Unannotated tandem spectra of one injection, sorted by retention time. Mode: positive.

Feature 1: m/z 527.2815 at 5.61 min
(105.0696 60)
(121.0981 58)
(135.0819 70)
(135.1154 90)
(137.0997 72)
(143.0835 67)
(145.1026 58)
(153.0961 81)
(161.1412 101)
(164.1521 60)
(195.1437 66)
(203.1818 59)
(217.2028 67)
(262.9388 59)
(276.2004 66)
(279.7072 64)
(289.1253 84)
(305.1280 60)
(343.2274 64)
(357.2848 86)
(411.2475 78)
(413.2332 149)
(414.2395 110)
(431.2494 162)
(441.2087 71)
(442.1974 62)
(443.1566 64)
(447.2216 88)
(449.2556 272)
(450.2526 84)
(451.2625 153)
(483.2467 59)
(487.7632 63)
(504.2697 59)
(525.2804 62)
(527.2799 999)

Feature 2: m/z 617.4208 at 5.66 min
(109.1040 74)
(125.9935 111)
(146.1126 82)
(148.0723 113)
(202.0841 904)
(203.0887 84)
(248.9781 76)
(268.9206 80)
(289.9460 96)
(312.1856 76)
(314.1575 95)
(315.1676 999)
(316.1735 246)
(327.1661 356)
(327.9608 88)
(331.9533 132)
(333.9566 93)
(336.9507 100)
(351.9596 81)
(357.1579 77)
(357.2750 100)
(367.1750 77)
(373.9630 82)
(393.9673 100)
(413.9779 133)
(415.9674 130)
(416.9550 86)
(432.2468 93)
(449.2541 123)
(455.9927 93)
(457.9847 88)
(475.9857 156)
(477.9878 358)
(494.0043 130)
(540.0026 651)
(558.0118 145)

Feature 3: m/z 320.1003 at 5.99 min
(95.0843 101)
(97.9929 178)
(100.9973 162)
(105.0330 122)
(106.0685 112)
(107.0886 115)
(119.0857 236)
(123.0134 99)
(127.0132 103)
(130.0893 137)
(133.0814 101)
(133.1043 106)
(134.1003 137)
(137.1347 131)
(145.0906 99)
(147.1056 202)
(152.9536 119)
(158.0977 148)
(170.0760 108)
(176.1455 761)
(177.1461 223)
(193.1297 131)
(194.0760 124)
(212.0865 164)
(214.1372 119)
(222.9868 112)
(235.0659 104)
(251.1207 113)
(252.1138 999)
(253.1171 229)
(254.1149 630)
(255.1123 108)
(257.2013 103)
(260.0871 121)
(281.1756 137)
(305.2949 112)

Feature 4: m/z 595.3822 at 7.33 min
(94.0229 40)
(121.0412 46)
(142.9361 43)
(159.1221 48)
(161.0970 40)
(167.0508 54)
(172.0991 47)
(173.1283 39)
(177.0560 40)
(183.9525 40)
(189.0513 44)
(215.0020 43)
(235.0628 50)
(241.9588 50)
(253.2043 54)
(259.1259 52)
(260.9245 48)
(295.0544 44)
(301.1380 54)
(311.1273 40)
(326.1377 51)
(339.2206 40)
(368.1670 55)
(369.1355 47)
(383.1238 40)
(394.8362 41)
(406.9608 40)
(409.1013 40)
(456.1514 40)
(470.1249 48)
(479.9525 40)
(511.1775 40)
(511.2179 42)
(551.3355 40)
(593.7384 55)
(595.3815 999)

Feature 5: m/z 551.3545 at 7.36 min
(127.0324 36)
(149.1320 41)
(155.0803 40)
(155.1199 47)
(172.0974 47)
(199.0907 59)
(199.1438 33)
(214.1167 42)
(222.8412 37)
(241.1091 37)
(254.0976 39)
(257.1659 45)
(274.2181 45)
(280.8921 53)
(318.8969 48)
(319.2417 41)
(322.8607 43)
(330.7858 36)
(331.0425 38)
(331.1800 37)
(345.1302 37)
(402.9200 34)
(422.8264 34)
(424.2097 45)
(431.0629 35)
(431.9343 37)
(465.2406 77)
(465.3264 39)
(466.2470 36)
(469.6852 40)
(479.2602 39)
(487.2231 35)
(534.3130 37)
(541.1594 34)
(548.3188 48)
(551.3539 999)

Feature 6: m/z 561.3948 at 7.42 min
(174.1160 75)
(177.0322 91)
(184.0712 82)
(197.0116 69)
(205.1619 101)
(213.0853 97)
(227.1385 109)
(228.1404 88)
(232.9825 83)
(237.0392 85)
(245.1360 81)
(291.2352 73)
(307.8604 88)
(309.0790 89)
(316.1939 78)
(324.8430 72)
(332.9046 103)
(335.1320 72)
(335.9368 92)
(343.1759 67)
(365.2041 76)
(372.1633 98)
(386.8376 82)
(386.8688 66)
(398.8559 85)
(401.0069 88)
(443.1088 75)
(443.2381 88)
(464.2807 98)
(464.8078 79)
(479.1690 67)
(489.2837 88)
(492.2346 70)
(531.3029 100)
(559.3185 67)
(561.3959 999)

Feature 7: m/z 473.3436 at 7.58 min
(91.0585 116)
(93.0692 73)
(121.0653 64)
(121.1003 79)
(124.9771 94)
(138.1026 88)
(142.1268 91)
(143.9983 98)
(164.9198 143)
(173.1284 75)
(179.0351 69)
(184.0712 86)
(187.1162 142)
(189.0241 110)
(201.1663 116)
(209.1336 76)
(209.9366 66)
(215.0954 81)
(218.9439 75)
(227.1445 72)
(235.0937 69)
(266.9484 69)
(275.1541 67)
(286.1212 79)
(296.1758 66)
(315.2038 69)
(326.1703 98)
(327.2159 94)
(343.2644 69)
(346.1251 75)
(356.1008 70)
(368.9524 98)
(373.2189 81)
(374.2182 70)
(398.9513 69)
(473.3462 999)

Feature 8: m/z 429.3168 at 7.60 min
(105.0696 56)
(107.0845 54)
(107.1010 61)
(109.0687 76)
(116.0005 51)
(130.9615 60)
(136.0795 62)
(147.1207 50)
(151.0783 54)
(164.9325 55)
(166.0912 85)
(173.1000 50)
(177.0931 53)
(184.0844 49)
(188.0849 61)
(197.9533 55)
(207.9192 54)
(216.7782 62)
(232.9886 53)
(247.1632 52)
(257.9305 50)
(273.1887 63)
(283.0957 51)
(285.2608 51)
(299.2081 60)
(303.2279 50)
(304.2189 52)
(311.2935 158)
(326.9138 54)
(339.1988 62)
(350.2019 55)
(367.2701 48)
(389.1403 59)
(389.2226 49)
(403.1752 48)
(429.3179 999)

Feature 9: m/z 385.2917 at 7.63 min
(80.0559 127)
(124.9527 113)
(131.0047 86)
(134.0925 94)
(140.9984 88)
(145.0978 67)
(148.1189 93)
(150.0634 93)
(154.9987 82)
(164.9249 72)
(171.1147 71)
(173.1022 74)
(173.8983 66)
(174.9960 63)
(183.0100 78)
(214.0237 104)
(214.8884 83)
(219.1705 72)
(232.0943 71)
(243.1231 64)
(245.8401 88)
(253.1569 75)
(262.0338 83)
(277.2058 93)
(280.9656 69)
(285.1736 75)
(289.9982 69)
(291.9856 83)
(297.1414 64)
(317.1949 66)
(329.1717 82)
(347.1986 82)
(360.8740 64)
(383.2719 80)
(383.3068 85)
(385.2916 999)

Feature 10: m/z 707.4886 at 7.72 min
(129.0685 74)
(134.0165 80)
(156.9503 95)
(164.9253 70)
(183.1175 67)
(185.0733 74)
(194.9799 83)
(225.8818 79)
(247.2010 65)
(250.8939 86)
(254.1004 64)
(270.8049 64)
(298.0666 76)
(299.2027 73)
(301.1439 67)
(306.9436 67)
(310.2095 64)
(310.8606 95)
(324.1983 68)
(362.0650 71)
(381.8058 64)
(391.9416 82)
(395.1599 67)
(412.9305 76)
(418.9436 82)
(419.8760 96)
(425.9102 65)
(427.0365 74)
(448.2373 70)
(453.9885 70)
(458.9243 70)
(479.1385 77)
(565.4530 74)
(569.0849 108)
(664.2763 105)
(707.4872 999)

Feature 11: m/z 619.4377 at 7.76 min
(125.9915 80)
(168.0003 37)
(208.9672 34)
(245.9356 46)
(248.9803 40)
(269.9347 71)
(289.9435 90)
(290.9261 62)
(291.9367 64)
(309.9520 44)
(311.9495 56)
(329.9604 58)
(331.9526 97)
(332.9389 36)
(333.9501 38)
(349.9655 40)
(351.9593 114)
(353.9568 69)
(371.9672 37)
(373.9610 59)
(391.9771 57)
(393.9692 236)
(395.9657 64)
(413.9733 203)
(415.9736 180)
(416.9645 32)
(455.9871 220)
(457.9831 71)
(475.9905 261)
(477.9887 528)
(494.0073 36)
(540.0056 999)
(541.0064 97)
(558.0157 296)
(559.0114 46)
(619.4393 259)

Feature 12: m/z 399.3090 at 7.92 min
(93.0711 124)
(107.0393 79)
(107.0880 153)
(109.0999 75)
(115.9629 186)
(116.9733 153)
(132.1062 111)
(133.0585 104)
(137.9975 87)
(139.0412 101)
(139.0623 98)
(149.0909 113)
(159.0822 111)
(169.0406 143)
(182.0216 82)
(189.9930 82)
(190.9809 79)
(192.9753 81)
(196.9951 96)
(201.0987 81)
(218.9675 95)
(219.0381 81)
(227.9453 88)
(229.9328 168)
(233.1526 107)
(245.1565 82)
(267.8881 120)
(285.9833 76)
(291.9415 79)
(300.1512 87)
(300.8922 82)
(311.2854 146)
(322.3257 81)
(338.0063 110)
(348.6635 79)
(399.3072 999)

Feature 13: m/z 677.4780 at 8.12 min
(158.9517 105)
(173.0996 76)
(184.8866 65)
(186.9171 103)
(226.1030 75)
(238.0504 108)
(255.1029 65)
(255.2363 86)
(263.0872 67)
(264.8444 70)
(280.8456 134)
(314.0411 70)
(326.9211 67)
(330.2041 62)
(334.7900 100)
(337.0164 76)
(345.2009 89)
(359.1505 75)
(367.0035 65)
(374.7375 64)
(456.2153 110)
(468.5186 70)
(500.2598 68)
(501.3409 68)
(507.9733 81)
(509.8031 64)
(513.2115 70)
(517.3092 97)
(528.2781 65)
(535.1364 81)
(563.1059 84)
(567.0616 107)
(585.3873 76)
(591.3721 65)
(597.0569 105)
(677.4786 999)

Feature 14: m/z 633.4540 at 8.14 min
(168.0416 99)
(182.9884 74)
(186.1215 126)
(190.8984 89)
(199.0317 102)
(202.0923 92)
(203.0629 80)
(252.8628 77)
(264.8443 104)
(272.9883 66)
(285.2205 69)
(286.0303 84)
(286.8278 85)
(291.2371 66)
(301.1474 64)
(319.1244 72)
(331.8463 77)
(338.7705 66)
(339.1732 74)
(354.2092 64)
(379.3352 67)
(386.1340 66)
(389.2265 90)
(391.3357 66)
(397.8802 67)
(416.7532 89)
(430.0648 72)
(447.9764 74)
(453.3534 71)
(459.7680 67)
(480.2228 66)
(497.1075 107)
(557.0504 71)
(631.3970 69)
(631.4901 74)
(633.4544 999)

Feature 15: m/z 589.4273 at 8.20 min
(132.9874 95)
(137.1208 76)
(173.0996 79)
(208.8951 82)
(213.0940 95)
(214.9497 71)
(215.9828 82)
(217.1238 81)
(225.1116 89)
(226.9588 76)
(232.0671 71)
(258.9086 71)
(263.9005 76)
(279.2387 115)
(282.8450 90)
(313.9390 95)
(315.2085 95)
(316.2082 76)
(339.7777 77)
(344.1490 86)
(344.8584 77)
(355.2652 107)
(356.9573 76)
(358.8831 92)
(359.2184 95)
(367.0607 84)
(373.2496 89)
(385.3571 100)
(390.2079 77)
(450.9614 73)
(452.8288 97)
(453.3154 97)
(530.4144 73)
(559.0466 79)
(587.5530 97)
(589.4232 999)

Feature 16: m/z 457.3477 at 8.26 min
(120.9559 41)
(130.0847 44)
(143.0883 38)
(150.1413 61)
(164.1062 47)
(164.9248 42)
(165.0195 44)
(167.0688 38)
(174.0163 50)
(175.9572 38)
(183.1202 55)
(184.8878 45)
(191.9987 47)
(192.9475 47)
(205.1277 41)
(208.9295 38)
(216.0558 42)
(220.1871 44)
(230.0784 40)
(261.1346 67)
(262.1206 42)
(268.9335 51)
(283.2262 44)
(294.9111 43)
(307.9720 38)
(315.2013 38)
(336.1482 43)
(337.7467 40)
(343.2238 38)
(360.2401 40)
(392.2014 53)
(407.3501 44)
(454.5395 39)
(455.1864 67)
(455.3152 52)
(457.3481 999)

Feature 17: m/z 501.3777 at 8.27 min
(117.0736 96)
(122.0758 105)
(123.0421 83)
(171.0185 83)
(172.0288 69)
(184.8868 119)
(185.9886 65)
(186.1106 79)
(190.0971 64)
(196.8611 65)
(198.9981 67)
(205.0053 67)
(238.8516 65)
(252.0383 65)
(254.1036 84)
(268.9465 84)
(283.0422 77)
(302.8887 86)
(315.1413 105)
(317.2979 98)
(326.1307 72)
(344.1932 76)
(346.8031 83)
(351.1550 81)
(353.2482 69)
(354.9916 69)
(362.8599 74)
(384.8225 79)
(400.2747 67)
(401.1940 72)
(416.8181 89)
(441.3023 81)
(463.5356 86)
(498.3583 88)
(499.3530 64)
(501.3745 999)

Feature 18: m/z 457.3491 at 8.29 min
(85.0409 95)
(117.9637 107)
(133.1043 94)
(192.9119 80)
(204.9341 65)
(214.1662 70)
(216.1200 119)
(217.0094 100)
(222.8798 84)
(236.1645 82)
(241.1616 87)
(242.1166 79)
(251.1395 74)
(265.8644 77)
(269.8210 90)
(275.0883 72)
(289.1489 69)
(291.2386 72)
(292.2335 67)
(295.8105 79)
(306.9087 69)
(319.2770 95)
(320.0946 75)
(342.8076 79)
(347.7765 79)
(359.2427 79)
(376.7645 75)
(397.2216 72)
(398.9709 92)
(399.7894 67)
(416.2661 74)
(423.3459 79)
(446.3702 82)
(454.2511 69)
(455.2097 89)
(457.3500 999)

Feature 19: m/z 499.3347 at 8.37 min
(86.0615 158)
(134.0970 98)
(152.9091 120)
(157.0000 98)
(168.9809 96)
(172.0961 98)
(176.1075 130)
(181.9973 98)
(184.8920 81)
(186.1101 90)
(193.9263 137)
(198.8658 81)
(204.0243 143)
(204.0640 90)
(210.9285 98)
(215.0923 141)
(228.0021 96)
(242.1536 87)
(249.8745 100)
(261.0786 98)
(269.9875 83)
(293.2062 109)
(295.1158 122)
(301.1575 139)
(305.8680 100)
(312.8230 90)
(352.8109 87)
(363.0377 105)
(369.1201 83)
(389.8065 81)
(398.8755 115)
(436.2131 107)
(441.2979 102)
(444.8383 177)
(459.1199 83)
(499.3390 999)

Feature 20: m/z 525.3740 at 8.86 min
(123.1238 174)
(149.0933 167)
(150.1366 149)
(161.1426 92)
(162.9039 96)
(173.0867 108)
(182.0163 119)
(184.8923 96)
(184.9788 124)
(189.0871 89)
(193.0619 128)
(215.8807 96)
(217.1034 92)
(243.1140 94)
(246.1459 105)
(249.1306 135)
(254.1134 121)
(264.1268 108)
(268.2593 103)
(270.9361 89)
(283.1897 108)
(297.7966 124)
(309.2086 115)
(310.7523 96)
(321.0953 92)
(322.2506 128)
(389.1681 99)
(439.3253 108)
(485.2729 135)
(522.3638 89)
(522.4593 135)
(522.6041 222)
(522.6592 131)
(523.2412 89)
(523.3822 115)
(525.3751 999)

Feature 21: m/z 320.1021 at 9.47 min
(94.1271 112)
(106.0378 110)
(123.1171 114)
(133.9544 116)
(148.1093 110)
(151.9863 142)
(158.0982 120)
(158.9543 90)
(159.0571 122)
(160.1154 164)
(176.1446 428)
(181.0519 110)
(193.0829 78)
(203.1621 86)
(204.1381 114)
(212.0826 82)
(213.1147 116)
(217.1590 98)
(219.0940 82)
(232.1640 104)
(233.9030 118)
(237.1141 90)
(240.1286 116)
(242.0982 88)
(247.8987 82)
(248.1178 124)
(251.1292 132)
(252.1140 999)
(253.1205 110)
(254.1140 372)
(255.1633 90)
(262.1625 96)
(263.0905 108)
(264.1396 90)
(273.1953 106)
(292.0876 94)

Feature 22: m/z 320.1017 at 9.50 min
(93.0269 123)
(118.0695 195)
(121.1002 100)
(133.0814 97)
(135.0681 172)
(145.0906 151)
(146.0933 107)
(147.0980 111)
(158.0931 104)
(166.0681 118)
(173.0969 137)
(175.1364 121)
(176.1436 614)
(177.1486 121)
(182.0832 127)
(186.0883 151)
(188.1013 155)
(195.1215 121)
(199.0906 107)
(212.0851 97)
(213.1077 111)
(215.0924 155)
(232.1275 141)
(233.1252 102)
(237.1121 116)
(248.0828 118)
(252.1150 999)
(253.1167 262)
(254.1104 635)
(279.1389 118)
(280.1097 116)
(280.1463 151)
(291.1232 130)
(303.1586 93)
(304.2986 100)
(318.1753 121)

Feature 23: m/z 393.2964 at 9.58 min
(149.0229 999)
(150.0280 173)
(152.0352 34)
(167.9977 30)
(172.0982 33)
(258.8699 34)
(393.2972 104)

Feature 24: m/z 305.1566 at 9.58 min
(92.0591 77)
(119.0827 92)
(121.1002 84)
(125.0971 94)
(132.0878 92)
(145.9371 92)
(146.0726 124)
(148.1137 86)
(152.1161 116)
(162.9088 107)
(163.0864 82)
(168.0750 99)
(173.0419 77)
(178.0441 96)
(182.9346 81)
(185.8882 96)
(192.1474 92)
(196.0891 88)
(199.0625 107)
(211.0816 82)
(212.8878 81)
(217.1353 88)
(218.1003 105)
(220.0748 120)
(223.7711 82)
(233.1736 111)
(241.1399 82)
(241.9588 94)
(244.1564 111)
(247.1259 127)
(253.0492 103)
(260.1286 120)
(263.1289 86)
(303.1515 90)
(303.1888 109)
(305.1552 999)

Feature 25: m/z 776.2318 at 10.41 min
(96.9251 138)
(147.0628 143)
(149.0481 84)
(167.0568 303)
(223.0647 548)
(224.0616 88)
(225.0428 195)
(226.0622 86)
(227.0575 94)
(267.0021 101)
(268.9734 99)
(269.0019 88)
(270.9789 92)
(281.0540 186)
(282.0490 125)
(285.0119 436)
(286.0174 180)
(299.0604 285)
(300.0600 136)
(301.0620 196)
(341.0206 183)
(342.0149 212)
(355.0685 999)
(356.0706 340)
(357.0635 324)
(359.0301 606)
(360.0305 128)
(361.0231 146)
(371.0990 367)
(375.0915 94)
(429.0904 357)
(430.0854 243)
(431.0884 143)
(445.1257 86)
(447.0720 97)
(503.1070 86)

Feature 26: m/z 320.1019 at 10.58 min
(108.0825 111)
(118.0673 87)
(126.1265 77)
(132.0854 101)
(134.0670 84)
(137.1183 104)
(151.0122 98)
(151.0904 92)
(158.0716 77)
(169.0817 77)
(171.0626 128)
(171.1068 79)
(175.0931 94)
(176.1427 550)
(177.1428 109)
(183.1066 135)
(187.1480 86)
(192.0895 84)
(199.0876 92)
(203.0570 79)
(211.1017 94)
(220.2459 99)
(225.0875 108)
(240.1252 103)
(247.2321 92)
(251.9087 94)
(252.1138 999)
(254.1110 333)
(261.1107 77)
(280.1461 84)
(291.1163 89)
(292.1314 113)
(300.1508 87)
(304.0869 99)
(317.1843 87)
(318.1198 77)

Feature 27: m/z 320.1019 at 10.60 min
(117.9615 71)
(133.0895 190)
(134.0348 74)
(134.0981 96)
(147.0898 84)
(158.0980 84)
(159.0970 89)
(160.0790 74)
(160.1120 71)
(168.0750 83)
(174.1237 162)
(176.1426 604)
(189.0649 68)
(193.1159 79)
(196.1113 98)
(200.1101 76)
(208.1025 91)
(210.0804 68)
(212.0838 101)
(213.0851 96)
(215.1214 74)
(218.1251 73)
(220.1367 74)
(235.1236 117)
(239.1281 76)
(252.1145 999)
(253.1213 199)
(253.1881 139)
(254.1133 518)
(255.1186 93)
(256.8745 83)
(260.1221 74)
(281.1153 73)
(293.0836 69)
(303.1480 91)
(318.1213 78)

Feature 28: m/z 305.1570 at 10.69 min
(113.0600 172)
(119.9870 118)
(135.0905 199)
(147.0899 93)
(148.0850 116)
(149.0762 106)
(149.0980 106)
(153.0026 85)
(159.0871 102)
(181.1294 85)
(184.0739 100)
(193.1215 112)
(198.0904 93)
(220.0985 106)
(225.1294 100)
(228.8947 120)
(233.0735 97)
(236.1278 95)
(243.1231 89)
(246.1113 91)
(247.2385 129)
(251.0639 110)
(252.1298 114)
(261.0594 95)
(264.1063 118)
(264.1347 135)
(264.2751 102)
(275.1408 108)
(277.1230 91)
(287.2420 93)
(288.0884 89)
(288.1559 100)
(289.0948 149)
(289.1624 102)
(303.1373 112)
(305.1571 999)

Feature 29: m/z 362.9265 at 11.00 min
(90.9764 999)
(118.0655 183)
(128.0522 135)
(128.9582 128)
(130.0669 105)
(134.9780 107)
(136.0754 117)
(142.1223 105)
(155.0906 133)
(158.9642 647)
(176.0919 165)
(176.1106 117)
(188.0744 94)
(189.1202 155)
(190.0619 98)
(201.0821 98)
(203.0831 110)
(205.1083 101)
(207.9884 133)
(214.1347 105)
(215.0230 110)
(219.0620 107)
(224.9957 117)
(226.0347 101)
(226.9544 409)
(234.9872 103)
(237.0887 98)
(254.1390 94)
(263.1329 105)
(291.0256 101)
(291.0595 101)
(294.0588 119)
(301.1342 101)
(303.0936 112)
(308.1646 153)
(360.2760 119)

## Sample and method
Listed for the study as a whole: Homo sapiens, Rattus norvegicus
Instrument: maXis
Preparation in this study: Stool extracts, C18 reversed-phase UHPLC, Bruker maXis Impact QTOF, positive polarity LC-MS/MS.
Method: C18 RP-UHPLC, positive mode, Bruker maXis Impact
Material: stool
Dataset: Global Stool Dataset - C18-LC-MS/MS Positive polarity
